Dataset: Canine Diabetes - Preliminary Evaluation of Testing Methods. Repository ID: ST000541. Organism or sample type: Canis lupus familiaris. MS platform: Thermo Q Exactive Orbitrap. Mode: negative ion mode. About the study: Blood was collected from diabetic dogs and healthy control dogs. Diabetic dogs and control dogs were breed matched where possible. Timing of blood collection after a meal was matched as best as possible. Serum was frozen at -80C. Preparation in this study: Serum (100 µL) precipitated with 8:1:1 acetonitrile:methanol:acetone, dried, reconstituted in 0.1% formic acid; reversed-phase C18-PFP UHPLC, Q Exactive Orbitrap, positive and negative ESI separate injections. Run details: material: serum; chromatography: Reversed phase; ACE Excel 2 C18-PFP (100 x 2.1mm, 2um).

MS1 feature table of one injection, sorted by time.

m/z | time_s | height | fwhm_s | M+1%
146.9935 | 44 | 3.9e5 | 1 | -
127.0036 | 44 | 3.8e5 | 1 | -
205.0352 | 44 | 3.3e5 | 2 | -
343.0140 | 44 | 3.2e5 | 1 | -
393.0804 | 44 | 3.0e5 | 2 | -
247.0240 | 44 | 2.9e5 | 3 | -
79.9565 | 44 | 2.8e5 | 3 | -
149.0453 | 44 | 2.6e5 | 1 | -
186.9884 | 44 | 2.5e5 | 1 | -
231.0092 | 44 | 2.2e5 | 1 | -
204.9999 | 44 | 1.2e5 | 1 | -
147.0298 | 44 | 6.2e5 | 2 | -
146.0589 | 44 | 5.7e5 | 2 | -
183.0069 | 44 | 5.7e5 | 3 | -
71.0129 | 44 | 5.2e5 | 1 | -
157.0141 | 44 | 4.5e5 | 3 | -
182.9501 | 44 | 4.2e5 | 5 | -
261.0369 | 44 | 2.7e5 | 2 | -
275.0540 | 44 | 1.3e5 | 2 | -
115.0400 | 44 | 1.2e5 | 1 | -
161.0091 | 44 | 6.2e5 | 2 | -
205.0520 | 44 | 6.1e5 | 2 | -
130.9986 | 44 | 5.2e5 | 2 | -
237.0254 | 44 | 4.5e5 | 1 | -
207.0149 | 44 | 4.3e5 | 1 | -
141.0194 | 44 | 3.3e5 | 1 | -
143.0461 | 44 | 2.6e5 | 2 | -
166.0279 | 44 | 2.4e5 | 1 | -
111.0085 | 44 | 1.4e5 | 3 | -
365.0901 | 45 | 5.5e5 | 2 | -
298.1142 | 45 | 4.3e5 | 2 | -
305.0547 | 45 | 3.8e5 | 2 | -
381.0848 | 45 | 3.7e5 | 2 | -
216.6924 | 45 | 3.4e5 | 1 | -
219.0146 | 45 | 3.3e5 | 2 | -
410.0988 | 45 | 3.2e5 | 1 | -
125.9907 | 45 | 2.8e5 | 2 | -
220.0366 | 45 | 2.8e5 | 2 | -
267.0355 | 45 | 5.1e5 | 2 | -
240.0332 | 45 | 4.5e5 | 2 | -
217.3624 | 45 | 3.8e5 | 2 | -
132.0301 | 45 | 3.2e5 | 1 | -
230.9840 | 45 | 2.4e5 | 1 | -
233.0238 | 45 | 2.1e5 | 3 | -
185.0033 | 45 | 1.1e5 | 3 | -
167.9973 | 45 | 6.0e5 | 3 | -
547.1688 | 45 | 5.0e5 | 1 | -
352.0940 | 45 | 4.2e5 | 2 | -
239.0413 | 45 | 3.7e5 | 2 | -
150.0229 | 45 | 3.0e5 | 2 | -
162.0406 | 45 | 2.6e5 | 1 | -
382.1041 | 45 | 2.4e5 | 1 | -
258.0427 | 45 | 1.8e5 | 1 | -
160.0324 | 45 | 1.2e5 | 2 | -
154.0271 | 45 | 9.2e4 | 2 | -
215.3683 | 45 | 6.2e5 | 1 | -
216.9469 | 45 | 5.3e5 | 1 | -
140.9863 | 45 | 4.8e5 | 2 | -
554.1592 | 45 | 3.9e5 | 1 | -
403.0819 | 45 | 3.4e5 | 1 | -
187.0375 | 45 | 3.4e5 | 3 | -
379.0693 | 45 | 3.0e5 | 2 | -
409.0804 | 45 | 3.0e5 | 1 | -
157.0087 | 45 | 2.1e5 | 2 | -
347.0778 | 45 | 1.4e5 | 2 | -
204.0568 | 45 | 1.1e5 | 1 | -
152.9957 | 45 | 3.3e5 | 3 | -
84.9507 | 45 | 2.8e5 | 3 | -
313.0414 | 45 | 2.2e5 | 2 | -
449.0301 | 45 | 1.8e5 | 1 | -
275.0218 | 45 | 6.0e5 | 2 | -
242.0511 | 45 | 5.1e5 | 2 | -
94.9804 | 45 | 4.1e5 | 3 | -
242.0792 | 45 | 4.1e5 | 2 | -
251.0406 | 45 | 3.8e5 | 4 | -
126.9222 | 45 | 2.9e5 | 2 | -
245.0428 | 45 | 2.7e5 | 2 | -
293.0320 | 45 | 2.4e5 | 2 | -
176.0054 | 45 | 2.1e5 | 1 | -
96.9693 | 45 | 2.0e5 | 1 | -
274.0247 | 45 | 1.9e5 | 1 | -
321.0436 | 45 | 1.8e5 | 1 | -
321.0273 | 45 | 8.5e4 | 1 | -
177.0021 | 46 | 5.8e5 | 2 | -
294.0695 | 46 | 4.0e5 | 3 | -
457.1011 | 46 | 3.2e5 | 1 | -
168.9811 | 46 | 2.1e5 | 2 | -
81.9778 | 46 | 1.9e5 | 4 | -
146.8667 | 46 | 1.8e5 | 4 | -
465.0871 | 46 | 1.7e5 | 1 | -
249.0420 | 46 | 1.6e5 | 2 | -
350.0773 | 46 | 1.6e5 | 2 | -
335.0231 | 46 | 1.4e5 | 2 | -
152.9865 | 46 | 1.3e5 | 1 | -
250.0932 | 46 | 3.2e5 | 2 | -
511.1297 | 46 | 2.1e5 | 1 | -
288.0529 | 46 | 2.0e5 | 2 | -
303.0019 | 46 | 1.6e5 | 1 | -
130.0510 | 46 | 1.6e5 | 1 | -
204.9796 | 46 | 6.2e5 | 2 | -
256.0596 | 46 | 4.4e5 | 2 | -
297.0731 | 46 | 4.2e5 | 2 | -
262.0733 | 46 | 3.2e5 | 2 | -
252.0658 | 46 | 3.0e5 | 2 | -
503.1425 | 46 | 2.2e5 | 1 | -
114.9842 | 46 | 2.1e5 | 2 | -
203.9833 | 46 | 1.9e5 | 1 | -
299.0702 | 46 | 1.3e5 | 1 | -
205.0833 | 46 | 1.2e5 | 1 | -
344.1020 | 46 | 6.2e5 | 2 | -
309.0636 | 46 | 5.8e5 | 2 | -
185.0220 | 46 | 5.8e5 | 3 | -
343.0904 | 46 | 3.3e5 | 3 | -
307.0473 | 46 | 3.3e5 | 2 | -
321.0632 | 46 | 2.5e5 | 2 | -
263.0197 | 46 | 2.4e5 | 2 | -
171.0412 | 46 | 2.2e5 | 2 | -
178.8151 | 46 | 2.0e5 | 2 | -
339.0733 | 46 | 1.9e5 | 2 | -
270.0551 | 46 | 1.6e5 | 2 | -
261.0772 | 46 | 1.4e5 | 1 | -
178.0291 | 46 | 1.3e5 | 2 | -
172.0058 | 46 | 1.3e5 | 1 | -
223.0960 | 46 | 7.5e4 | 2 | -
118.0227 | 46 | 6.8e4 | 2 | -
156.8953 | 46 | 5.1e5 | 3 | -
293.0683 | 46 | 4.9e5 | 2 | -
256.0128 | 46 | 3.9e5 | 2 | -
166.0179 | 46 | 2.9e5 | 2 | -
234.0661 | 46 | 2.1e5 | 1 | -
225.9864 | 46 | 1.8e5 | 2 | -
365.0728 | 46 | 1.5e5 | 2 | -
281.9528 | 46 | 1.0e5 | 1 | -
176.8170 | 46 | 9.3e4 | 2 | -
214.9567 | 47 | 5.2e5 | 1 | -
166.0343 | 47 | 4.9e5 | 2 | -
254.0143 | 47 | 4.1e5 | 2 | -
206.0016 | 47 | 2.3e5 | 2 | -
144.8695 | 47 | 2.0e5 | 4 | -
167.0127 | 47 | 1.7e5 | 3 | -
279.9554 | 47 | 1.5e5 | 1 | -
136.8627 | 47 | 1.4e5 | 2 | -
308.0673 | 47 | 1.3e5 | 2 | -
140.8722 | 47 | 1.3e5 | 2 | -
335.0422 | 47 | 1.1e5 | 1 | -
251.0215 | 47 | 9.8e4 | 1 | -
301.0033 | 47 | 9.7e4 | 1 | -
101.0042 | 47 | 7.1e4 | 1 | -
204.0041 | 47 | 6.1e5 | 2 | -
221.9971 | 47 | 6.0e5 | 2 | 15
216.9538 | 47 | 4.2e5 | 2 | -
292.0027 | 47 | 3.4e5 | 2 | -
157.0617 | 47 | 2.8e5 | 2 | -
175.0850 | 47 | 2.5e5 | 2 | -
172.0729 | 47 | 1.9e5 | 2 | -
244.0267 | 47 | 1.4e5 | 2 | -
204.9053 | 47 | 1.3e5 | 3 | -
280.0312 | 47 | 1.1e5 | 1 | -
429.1250 | 47 | 1.1e5 | 1 | -
187.1198 | 47 | 9.2e4 | 2 | -
273.9385 | 47 | 8.0e4 | 1 | -
290.0056 | 47 | 6.1e5 | 2 | -
116.0464 | 47 | 5.7e5 | 2 | -
196.0285 | 47 | 5.6e5 | 4 | -
71.0131 | 47 | 5.1e5 | 4 | -
377.0853 | 47 | 2.9e5 | 3 | -
187.0190 | 47 | 2.3e5 | 3 | -
154.0201 | 47 | 1.8e5 | 2 | -
250.9468 | 47 | 1.6e5 | 2 | -
218.0781 | 47 | 1.4e5 | 2 | -
344.0237 | 47 | 1.2e5 | 1 | -
175.0472 | 47 | 1.1e5 | 3 | -
349.9614 | 47 | 1.1e5 | 1 | -
78.9854 | 47 | 9.3e4 | 2 | -
283.9676 | 47 | 8.6e4 | 1 | -
260.1252 | 47 | 8.6e4 | 1 | -
347.9636 | 47 | 8.3e4 | 2 | -
248.0210 | 47 | 8.2e4 | 1 | -
83.9749 | 47 | 7.9e4 | 2 | -
310.1258 | 47 | 2.2e5 | 2 | -
280.1036 | 47 | 2.1e5 | 3 | -
349.1836 | 47 | 2.1e5 | 1 | -
371.1653 | 47 | 1.3e5 | 1 | -
332.1078 | 47 | 1.3e5 | 1 | -
252.9436 | 47 | 1.1e5 | 1 | -
379.0834 | 47 | 1.1e5 | 2 | -
390.0658 | 47 | 9.2e4 | 1 | -
221.9508 | 47 | 8.0e4 | 1 | -
269.9629 | 47 | 7.2e4 | 2 | -
272.0550 | 47 | 6.9e4 | 1 | -
264.0835 | 47 | 5.6e5 | 2 | -
164.8359 | 47 | 5.0e5 | 3 | -
286.0669 | 47 | 3.4e5 | 2 | -
184.9468 | 47 | 1.2e5 | 2 | -
258.9235 | 47 | 1.0e5 | 2 | -
346.0910 | 47 | 9.9e4 | 1 | -
345.0875 | 47 | 8.1e4 | 2 | -
254.9597 | 47 | 7.3e4 | 2 | -
283.9880 | 47 | 6.7e4 | 2 | -
201.8021 | 48 | 5.4e5 | 2 | -
